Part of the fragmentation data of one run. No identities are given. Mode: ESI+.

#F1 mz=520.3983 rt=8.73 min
**major, 50-100%** 250.1429, 520.3969
**moderate, 10-50%** 149.0945, 191.1042, 251.1446, 278.1399, 296.1479
**minor, 0-10%** 150.0987, 172.1102, 181.1215, 190.1183, 198.8249, 208.0605, 208.1357, 209.1185, 232.1312, 237.1208, 238.1203, 260.1211, 294.1837, 297.1562, 298.1553, 377.1925, 408.2708

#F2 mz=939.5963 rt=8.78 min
**major, 50-100%** 939.5945
**minor, 0-10%** 123.1166, 139.8402, 219.1735, 415.1747, 416.1813, 443.6961, 471.2366, 472.2455, 473.2802, 527.2928, 528.2975, 529.3130, 563.2236, 565.2492, 582.2396, 583.2405, 584.3552, 619.3098, 620.2928, 638.2979, 640.4251, 661.3863, 676.3583, 677.3556, 694.3599, 695.3434, 732.4016

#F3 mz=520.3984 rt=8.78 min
**major, 50-100%** 250.1411
**moderate, 10-50%** 149.0931, 191.1052, 209.1145, 232.1294, 251.1459, 278.1362, 296.1501, 408.2739, 520.3926
**minor, 0-10%** 163.1083, 173.0939, 190.1195, 192.1090, 208.1333, 251.0444, 297.1447, 409.2720

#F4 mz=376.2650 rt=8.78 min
**major, 50-100%** 294.1875, 376.2654
**moderate, 10-50%** 148.0719, 149.0805, 150.0865, 295.1901
**minor, 0-10%** 134.0717, 150.0618, 151.0933, 186.0309, 199.9625, 206.0962, 221.1153, 231.1574, 264.1662, 296.1839, 363.2008

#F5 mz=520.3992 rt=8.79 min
**major, 50-100%** 250.1415
**moderate, 10-50%** 149.0974, 190.1229, 191.1026, 192.1113, 232.1315, 251.1496, 278.1354, 296.1468, 408.2777, 520.4003
**minor, 0-10%** 150.0977, 157.0961, 163.1169, 164.1180, 208.0582, 208.1365, 209.1158, 209.1367, 219.0985, 251.0473, 252.1471, 279.1342, 284.2990, 297.1474, 366.3670, 377.2031, 409.2785

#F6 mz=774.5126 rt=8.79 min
**major, 50-100%** 774.5120
**moderate, 10-50%** 175.1311, 331.2122, 335.1681, 389.2440, 447.2971, 505.3454, 563.3771, 654.4717, 689.5130, 714.4963
**minor, 0-10%** 99.0756, 195.0004, 243.1612, 288.1602, 292.1700, 308.2021, 334.1549, 366.3688, 371.2397, 387.2379, 390.2274, 396.3212, 448.2951, 506.3301, 662.3538, 715.4783, 772.4940

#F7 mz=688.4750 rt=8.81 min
**major, 50-100%** 688.4791
**moderate, 10-50%** 251.0884, 308.1508, 516.3271, 628.4515, 686.4656
**minor, 0-10%** 137.0697, 190.1537, 216.1044, 216.1368, 248.1317, 252.0613, 255.0078, 262.1414, 280.1485, 288.1406, 309.1624, 366.3748, 367.3789, 401.2622, 411.3815, 517.3422, 549.4810, 576.3589, 591.5331, 629.4573, 632.4579, 646.5032

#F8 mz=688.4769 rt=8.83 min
**major, 50-100%** 688.4738
**moderate, 10-50%** 308.1471, 576.3486, 628.4463, 629.4552, 686.4572
**minor, 0-10%** 137.0677, 188.1370, 216.0975, 216.1342, 234.1451, 244.1348, 251.0910, 262.1393, 290.1430, 302.1290, 404.2027, 433.2656, 514.3117, 516.3303, 549.4860, 572.3867, 574.3298, 577.3458, 626.4360, 627.4398, 629.4085, 630.4556

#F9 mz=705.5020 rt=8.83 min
**major, 50-100%** 453.2169, 536.1729, 579.3607, 705.4932
**moderate, 10-50%** 191.1423, 262.1409, 327.0757, 355.2845, 366.3696, 454.2338, 504.2085, 537.1779, 538.1814, 563.4957, 580.3616
**minor, 0-10%** 115.0836, 192.9909, 239.2393, 241.1906, 251.0490, 282.2799, 289.9771, 324.1939, 338.3406, 371.1486, 472.2354, 539.0812, 581.3678

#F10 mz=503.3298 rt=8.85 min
**major, 50-100%** 251.0455
**moderate, 10-50%** 115.9732, 125.0184, 149.0891, 167.0518, 169.0559, 241.1126, 251.0130, 252.0439, 377.1874, 378.1928, 393.2240, 503.3262
**minor, 0-10%** 109.1064, 143.0852, 165.0768, 219.2116, 250.1029, 265.0616, 281.1066, 295.2165, 331.1772, 369.1005, 379.1824, 406.1773, 433.2408, 455.3860, 457.2784

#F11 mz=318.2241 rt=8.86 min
**major, 50-100%** 318.2249
**moderate, 10-50%** 150.0373
**minor, 0-10%** 149.0349, 161.0529, 162.0323, 192.8840, 248.1230, 263.0929

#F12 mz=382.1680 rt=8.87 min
**major, 50-100%** 199.9646
**moderate, 10-50%** 165.9757, 166.9825
**minor, 0-10%** 167.9867, 200.9666, 201.9607, 298.3095, 321.2000

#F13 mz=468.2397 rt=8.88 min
**major, 50-100%** 189.1251
**moderate, 10-50%** 190.1279, 412.1752, 413.1758
**minor, 0-10%** 105.0717, 147.0801, 161.1302, 175.1096, 356.1148, 415.1688, 468.2422

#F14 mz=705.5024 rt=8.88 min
**major, 50-100%** 453.2188, 563.5026, 579.3559, 580.3618, 705.4956
**moderate, 10-50%** 99.0762, 191.1387, 196.9995, 239.2127, 239.2324, 252.0665, 290.1405, 316.1145, 327.0829, 365.1589, 395.3248, 453.1585, 454.2213, 536.1672, 564.5029, 565.5150, 703.5383
**minor, 0-10%** 251.0446, 286.0100, 355.2966, 418.2132, 647.4760, 667.2440

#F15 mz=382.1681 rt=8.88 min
**major, 50-100%** 199.9656
**moderate, 10-50%** 165.9778, 166.9833, 200.9689, 201.9581
**minor, 0-10%** 123.0110, 150.1273, 167.9934, 238.1353, 297.2970, 303.2962, 336.1953, 340.3222, 379.3909

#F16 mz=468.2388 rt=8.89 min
**major, 50-100%** 189.1256
**moderate, 10-50%** 300.0503, 356.1068, 412.1713, 414.1791
**minor, 0-10%** 117.0707, 119.0819, 132.0840, 145.1003, 161.1252, 162.1804, 163.1376, 173.1591, 182.1490, 190.1250, 210.1878, 228.1882, 245.1877, 282.2888, 294.1757, 310.3067, 357.1133, 359.3629, 365.0508, 383.1562, 413.1882, 429.3665, 431.8060

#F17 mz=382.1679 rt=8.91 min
**major, 50-100%** 199.9646
**moderate, 10-50%** 165.9779, 166.9839, 340.3561
**minor, 0-10%** 200.9668, 201.9586, 284.3064, 341.3564

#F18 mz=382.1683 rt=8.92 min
**major, 50-100%** 199.9639
**moderate, 10-50%** 165.9745, 166.9850, 201.9593, 340.3546
**minor, 0-10%** 167.9782, 200.9653, 284.2817, 341.3596

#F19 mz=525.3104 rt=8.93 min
**major, 50-100%** 525.3139
**moderate, 10-50%** 138.0077, 142.0852, 147.0674, 165.0520, 188.8970, 189.0523, 201.1586, 270.2263, 290.2260, 317.9840, 360.1369, 396.1350, 414.3356, 476.4154
**minor, 0-10%** 225.1321, 263.0757, 271.1278, 277.1539, 284.2957, 344.2148, 359.1388, 390.8011, 418.1806, 522.4526, 523.3922, 523.4597, 523.5997

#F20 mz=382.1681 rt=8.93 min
**major, 50-100%** 199.9638
**moderate, 10-50%** 165.9770, 166.9840, 200.9671, 201.9606, 340.3561
**minor, 0-10%** 167.9872, 341.3638

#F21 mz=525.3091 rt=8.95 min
**major, 50-100%** 525.3079
**moderate, 10-50%** 113.0675, 159.1047, 181.0892, 184.0804, 190.9943, 215.0450, 230.1888, 251.1644, 254.1608, 271.1096, 277.1788, 297.8652, 307.2104, 352.0816, 360.1486, 368.3996, 372.2527, 391.2236, 523.5968
**minor, 0-10%** 243.1573, 263.0769, 313.1555, 397.1663, 465.3130, 522.3750, 522.5590, 523.4989

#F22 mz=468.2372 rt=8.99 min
**major, 50-100%** 356.1120
**moderate, 10-50%** 191.1418, 245.1886, 357.1161
**minor, 0-10%** 119.0825, 147.0777, 167.9934, 189.1271, 190.1299, 192.1462, 207.1168, 232.1674, 246.1979, 300.0517, 358.1049, 412.1724, 468.2330

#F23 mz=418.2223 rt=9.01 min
**major, 50-100%** 167.9929, 418.2244
**moderate, 10-50%** 168.9978, 169.9911
**minor, 0-10%** 121.0968, 138.0889, 166.9841, 335.0626

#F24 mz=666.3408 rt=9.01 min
**major, 50-100%** 351.2662
**moderate, 10-50%** 115.0835, 121.1036, 189.1236, 247.2021, 281.1363, 352.2772, 356.1099, 369.3091, 499.3431, 622.0280, 664.4749, 666.3438
**minor, 0-10%** 119.0824, 260.1150, 305.2987, 306.2687, 353.2923, 370.3242, 381.1984, 451.2186, 499.3914, 500.3506, 500.3782, 507.2291, 559.4377, 610.2698, 613.2698

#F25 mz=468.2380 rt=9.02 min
**major, 50-100%** 189.1270, 468.2431
**moderate, 10-50%** 97.0976, 147.0794, 175.1128, 190.1324, 191.1442, 245.1846, 356.1145, 357.1206, 412.1609, 413.1783
**minor, 0-10%** 105.0641, 144.0515, 161.1387, 167.9943, 173.0835, 187.1465, 208.0208, 213.1659, 217.1910, 224.2003, 227.1763, 274.2482, 295.2675, 358.1154, 408.3499, 418.3722

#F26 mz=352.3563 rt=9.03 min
**major, 50-100%** 352.3558
**moderate, 10-50%** 292.1625
**minor, 0-10%** 133.0987, 167.9516, 167.9905, 170.1508, 213.0734, 215.0681, 259.1146, 287.0699, 301.2548, 322.1627, 350.2111

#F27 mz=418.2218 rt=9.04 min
**major, 50-100%** 167.9923
**moderate, 10-50%** 418.2237
**minor, 0-10%** 119.9553, 129.0334, 138.0126, 149.0212, 165.0914, 167.0720, 169.9927, 183.1683, 199.1471, 228.0947, 258.1856, 363.2662, 374.2474, 377.1974, 400.2220, 400.3097, 416.2276, 416.3331, 416.3853

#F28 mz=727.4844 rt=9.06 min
**major, 50-100%** 727.4814
**moderate, 10-50%** 135.1159, 147.1142, 190.0910, 197.0848, 201.1627, 243.2206, 248.0571, 335.1991, 390.3043, 408.3324, 531.4479, 564.5187, 575.4998, 589.5189, 679.5491, 680.4851, 725.8552
**minor, 0-10%** 163.1416, 164.0061, 184.0996, 195.0623, 236.0927, 245.2447, 294.2705, 341.2271, 451.2790, 521.3745

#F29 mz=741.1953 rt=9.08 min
**major, 50-100%** 281.0511, 299.0606, 341.0131, 359.0252
**moderate, 10-50%** 147.0645, 149.0404, 167.0533, 207.0302, 221.0840, 225.0389, 239.0949, 240.0979, 282.0492, 285.0100, 300.0618, 301.0562, 326.9635, 343.0163, 344.9714, 355.0667, 356.0672, 360.0215, 361.0247, 415.0399, 418.0408, 429.0996, 504.1056, 603.5361

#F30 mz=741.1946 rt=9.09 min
**major, 50-100%** 239.0953, 281.0506, 299.0607, 341.0068, 359.0262, 415.0312
**moderate, 10-50%** 147.0642, 148.0600, 149.0342, 149.0608, 167.0556, 225.0452, 240.0979, 283.0484, 285.0118, 300.0546, 301.0586, 326.9703, 328.9658, 342.0256, 343.0101, 344.9694, 355.0574, 360.0307, 416.0290, 597.5256, 603.5195, 604.5316

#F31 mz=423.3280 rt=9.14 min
**major, 50-100%** 423.3292
**moderate, 10-50%** 167.0528, 181.0672, 223.1185, 237.1297, 293.1945, 335.2411, 338.2358
**minor, 0-10%** 139.0219, 140.0268, 145.0927, 167.0941, 182.0728, 182.9119, 183.0530, 191.1413, 195.0820, 198.1287, 201.1588, 221.0961, 240.1088, 294.2000, 307.2097, 311.1995, 336.2451, 405.3221, 417.2348, 421.3323

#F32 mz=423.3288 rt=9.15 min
**major, 50-100%** 223.1121, 423.3273
**moderate, 10-50%** 167.0510, 181.0635, 195.0807, 237.1319, 293.1884, 335.2362, 336.2339
**minor, 0-10%** 136.0876, 139.0140, 148.0831, 153.0326, 161.0921, 169.0670, 191.1444, 194.1061, 195.0087, 203.1277, 219.1197, 231.2088, 238.1303, 261.2220, 295.1717, 311.1983, 335.1732, 351.2677, 407.3047

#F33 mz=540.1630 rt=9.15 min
**major, 50-100%** 291.0962, 373.1722
**moderate, 10-50%** 129.0654, 151.0290, 167.9937, 213.1651, 257.1091, 282.2775, 291.1799, 292.1030, 374.1826, 375.1743, 404.2247
**minor, 0-10%** 96.8983, 173.1289, 221.0290, 257.2266, 258.1188, 263.1463, 264.2130, 283.2781, 293.0901, 293.1165, 342.2088, 355.0736, 481.3844, 483.3234, 537.3556

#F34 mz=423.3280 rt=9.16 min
**major, 50-100%** 423.3250
**moderate, 10-50%** 109.1012, 139.0205, 146.0719, 155.0810, 167.0484, 181.0638, 195.0746, 203.1405, 203.9632, 223.1094, 224.1170, 225.1535, 237.1330, 265.1852, 279.1676, 294.1914, 311.1983, 312.2110, 313.2312, 335.1844, 335.2374, 343.8247, 352.2678, 366.2452, 405.3217
**minor, 0-10%** 173.0898, 179.0446

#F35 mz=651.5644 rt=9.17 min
**major, 50-100%** 115.0850, 351.3011
**moderate, 10-50%** 115.0694, 116.0670, 116.0819, 133.0837, 207.1160, 211.1313, 221.0409, 227.0666, 229.0835, 241.1910, 254.2458, 257.2216, 303.2491, 305.2902, 333.2896, 333.3320, 352.2813, 356.3502, 367.2950, 369.3159, 370.2997, 379.2514, 397.3246, 484.3277, 536.3503, 648.4081

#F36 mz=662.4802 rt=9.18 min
**major, 50-100%** 257.2258
**moderate, 10-50%** 109.0998, 123.1182, 135.1158, 149.1302, 179.1035, 187.1458, 193.1179, 234.1453, 258.2241, 278.1355, 303.2294, 304.2336, 552.3538, 662.4857
**minor, 0-10%** 95.0818, 137.1275, 175.1445, 207.1327, 219.1408, 280.1529, 285.2185, 301.2146, 324.1423, 372.2570, 380.2106, 436.2805, 474.3141

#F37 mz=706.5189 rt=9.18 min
**major, 50-100%** 327.0783, 453.2204, 454.2200, 579.3609, 706.5178
**moderate, 10-50%** 159.0670, 171.1137, 189.1616, 222.2142, 223.0630, 294.2723, 314.2754, 324.1613, 378.3141, 395.3141, 418.2665, 482.2747, 548.3847, 550.4023, 563.5035, 564.4969, 580.3592, 594.3955, 595.4028, 647.4022, 702.5124, 704.4473, 704.9738

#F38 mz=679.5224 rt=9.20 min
**major, 50-100%** 279.1374, 335.1949, 353.2061, 391.2576, 465.3322
**moderate, 10-50%** 107.0510, 115.0846, 115.1405, 193.1076, 223.1364, 322.2117, 342.1665, 351.3022, 352.2879, 369.3065, 378.2943, 392.2643, 395.3219, 409.2713, 437.3332, 466.3268, 467.1367, 521.3875, 522.3911, 595.4743, 597.5027, 677.4326, 677.5887

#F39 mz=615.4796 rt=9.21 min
**major, 50-100%** 177.0859
**moderate, 10-50%** 169.0500, 178.0877, 193.1168, 309.2012, 337.2332
**minor, 0-10%** 191.1074, 194.1122, 195.0616, 197.0760, 209.1474, 223.0563, 241.0704, 469.3564, 497.4043, 612.4225

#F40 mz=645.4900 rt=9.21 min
**major, 50-100%** 177.0863
**moderate, 10-50%** 136.0739, 149.0954, 178.0901, 180.0994, 190.1214, 193.1161, 226.1187, 245.1057, 265.1769, 286.1428, 309.1993, 322.1692, 337.2306, 338.2628, 378.2303, 406.2209, 407.2221, 469.3432, 643.4947
**minor, 0-10%** 133.0686, 175.1511, 194.1181, 351.1515, 360.2194, 434.3127, 469.3745, 490.3380

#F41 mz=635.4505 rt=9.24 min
**major, 50-100%** 633.4296, 635.4460
**moderate, 10-50%** 303.2298, 304.2272, 323.2617, 396.2914, 409.1859, 467.2632, 521.3093, 523.3239, 577.3650
**minor, 0-10%** 124.0938, 167.0796, 169.0518, 189.1762, 203.1810, 206.1185, 216.1336, 223.0671, 243.0720, 257.2215, 275.0756, 296.1534, 317.0532, 342.1990, 390.2735, 522.3132, 524.3351

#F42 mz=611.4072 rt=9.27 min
**major, 50-100%** 611.4095
**moderate, 10-50%** 169.0479, 179.0356, 221.0434, 223.0623, 239.0536, 309.1790
**minor, 0-10%** 116.0877, 117.0889, 123.0752, 127.0368, 131.0853, 149.0594, 162.1327, 173.0831, 177.0552, 213.0794, 222.0423, 223.1470, 224.0647, 231.1769, 241.0652, 251.1613, 304.2325, 308.7304, 327.0688, 363.1546, 499.2976

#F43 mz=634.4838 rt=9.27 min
**major, 50-100%** 521.3096
**moderate, 10-50%** 111.0646, 123.1145, 193.0618, 193.1145, 207.1450, 217.0250, 257.2195, 303.2295, 331.1772, 331.2940, 336.1045, 354.0911, 359.9777, 365.1941, 379.3055, 409.1651, 445.0099, 479.2346, 488.2731, 514.3785, 522.3016, 524.3361, 524.4584, 578.3528, 579.3771, 580.4380, 602.2971

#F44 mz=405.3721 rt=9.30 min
**major, 50-100%** 153.0885, 405.3710
**moderate, 10-50%** 109.0971, 111.0842, 125.0964, 135.0783, 139.0719, 167.1045, 173.1295, 177.1282, 179.1774, 181.1198, 182.1264, 195.1351, 196.1320, 223.1614
**minor, 0-10%** 137.1288, 139.1114, 171.1097, 174.0855, 179.0999, 265.2225, 269.1166, 290.2534, 328.0325, 349.3106, 378.2809, 387.3479

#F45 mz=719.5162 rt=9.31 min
**major, 50-100%** 453.2120, 579.3576, 593.3748, 594.3722, 719.5176
**moderate, 10-50%** 159.0740, 199.9701, 233.1179, 239.2513, 247.2061, 251.0491, 254.1581, 266.1813, 292.1673, 327.0793, 330.0847, 331.1676, 390.2620, 454.2082, 459.3238, 467.2353, 468.2213, 480.2466, 480.2884, 575.5021, 576.4620, 580.3492, 716.5063

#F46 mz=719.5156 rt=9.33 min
**major, 50-100%** 327.0785, 719.5199
**moderate, 10-50%** 124.0806, 133.1012, 135.1127, 205.1124, 223.0957, 237.1328, 279.2137, 329.0779, 450.2652, 453.2220, 454.2258, 467.2310, 478.3977, 481.2443, 522.4641, 577.5273, 579.3581, 593.3398, 593.3756, 594.3546, 595.3821, 597.7240, 603.5211
**minor, 0-10%** 228.1457, 577.4821, 717.5176

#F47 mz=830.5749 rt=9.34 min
**major, 50-100%** 830.5801
**moderate, 10-50%** 828.5663
**minor, 0-10%** 117.0880, 131.0406, 200.0976, 251.1228, 270.1464, 286.1544, 294.0984, 306.1132, 306.1742, 314.1490, 316.1463, 322.0844, 335.1667, 349.1655, 352.1773, 658.4273, 661.4625, 663.4458, 710.5342, 718.4580, 719.4348, 768.5544, 770.5776, 771.5704, 772.5719, 773.5589

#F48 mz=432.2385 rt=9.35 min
**major, 50-100%** 167.9926
**moderate, 10-50%** 133.1029, 135.0098, 178.1176, 266.1764, 432.2438
**minor, 0-10%** 110.1003, 111.1133, 136.0162, 167.8621, 168.0678, 235.2441, 240.9793, 258.0926, 370.2513, 376.3546, 394.4004, 418.0855, 429.2922, 430.2681, 430.3260

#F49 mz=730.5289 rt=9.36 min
**major, 50-100%** 391.2831, 560.2584, 561.2679, 730.5186
**moderate, 10-50%** 124.0864, 169.0552, 190.9002, 216.1422, 231.1728, 265.2477, 392.2809, 393.2859, 477.3460, 561.3134, 564.4547, 589.5198, 590.5235, 591.5264, 616.3718, 618.3885, 727.4861, 728.4929
**minor, 0-10%** 97.0637, 225.0936, 232.1720, 266.2467, 356.1076, 477.3132

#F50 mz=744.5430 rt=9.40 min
**major, 50-100%** 744.5412
**moderate, 10-50%** 109.1045, 572.4089, 603.5288, 603.5641, 604.5444, 605.5524, 684.5142, 741.4955, 742.5178
**minor, 0-10%** 191.1448, 226.0405, 234.1416, 251.0916, 290.1233, 298.3737, 305.1710, 310.1457, 326.1488, 476.3341, 590.5280, 603.4597, 632.4197, 633.4370, 661.9850, 685.5387, 688.5064, 741.4252

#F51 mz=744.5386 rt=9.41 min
**major, 50-100%** 744.5410
**moderate, 10-50%** 308.1467, 572.3979, 684.5183, 741.5047, 742.5135
**minor, 0-10%** 149.1316, 155.0145, 221.1155, 251.0880, 260.1271, 265.2524, 298.0392, 299.0583, 305.1789, 319.1228, 411.1712, 460.2687, 461.2682, 524.3027, 554.3942, 573.4009, 577.4917, 603.5296, 605.5475, 630.3976, 632.4080, 685.5118

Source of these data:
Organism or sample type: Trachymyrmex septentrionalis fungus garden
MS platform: maXis
Preparation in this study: Fungus garden extracted with DCM:MeOH 2:1; UPLC on Kinetex 1.7 um C18 column (50x2.1 mm) with maXis Q-TOF (Bruker) ESI MS/MS.
Study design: Fungus gardens of the ant Trachymyrmex septentrionalis were extracted and profiled by LC-MS/MS for metabolomics. Samples are numbered fungus garden extracts with no explicit treatment groups, alongside methanol blanks and standard mixes.
Run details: method: C18 UHPLC, maXis Q-TOF ESI; extract: DCM:MeOH 2:1; material: fungus garden
Dataset: 20180213 NSF FGA metadata MassIVE
Repository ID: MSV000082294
